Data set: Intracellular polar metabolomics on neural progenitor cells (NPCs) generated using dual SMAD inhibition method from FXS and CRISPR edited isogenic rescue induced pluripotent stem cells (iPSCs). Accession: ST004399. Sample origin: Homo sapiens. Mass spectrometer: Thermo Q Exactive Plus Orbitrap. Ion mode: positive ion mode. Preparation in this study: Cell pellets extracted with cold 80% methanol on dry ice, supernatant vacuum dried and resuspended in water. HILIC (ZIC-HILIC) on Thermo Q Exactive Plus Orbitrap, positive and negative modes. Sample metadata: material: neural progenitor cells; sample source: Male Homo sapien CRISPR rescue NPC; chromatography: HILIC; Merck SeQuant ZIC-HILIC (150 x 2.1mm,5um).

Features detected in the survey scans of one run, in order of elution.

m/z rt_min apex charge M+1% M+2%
155.118 5.78 2.9e5 - - -
172.116 5.78 2.0e5 - - -
81.920 5.78 1.9e5 - - -
318.079 5.78 1.3e5 - - -
238.991 5.81 4.3e5 - - -
157.133 5.81 3.5e5 - - -
235.075 5.81 3.3e5 - - -
154.134 5.81 2.9e5 - - -
144.102 5.81 2.3e5 - - -
135.027 5.81 2.1e5 - - -
146.060 5.81 1.8e5 - - -
297.159 5.83 6.7e5 - - -
734.777 5.83 2.9e5 2 69 -
409.211 5.83 2.2e5 - - -
133.076 5.83 1.7e5 - - -
443.195 5.85 5.3e5 - - -
517.157 5.85 5.0e5 - - -
976.385 5.85 4.8e5 - - -
533.124 5.85 2.7e5 - - -
125.090 5.85 2.6e5 - - -
203.139 5.85 2.6e5 - - -
391.233 5.85 2.1e5 - - -
302.114 5.85 2.1e5 - - -
134.035 5.85 1.9e5 - - -
118.082 5.85 1.8e5 - - -
164.092 5.85 1.7e5 - - -
760.583 5.85 1.6e5 - - -
130.050 5.88 6.1e5 - - -
342.169 5.88 2.9e5 - - -
396.227 5.88 2.6e5 - - -
176.037 5.88 2.0e5 - - -
534.123 5.88 1.8e5 - - -
199.108 5.88 1.7e5 - - -
120.081 5.88 1.5e5 - - -
126.103 5.90 6.5e5 - - -
263.083 5.90 3.5e5 - - -
382.211 5.90 3.3e5 1 28 -
369.216 5.90 2.2e5 - - -
172.060 5.90 2.0e5 - - -
129.066 5.90 1.5e5 - - -
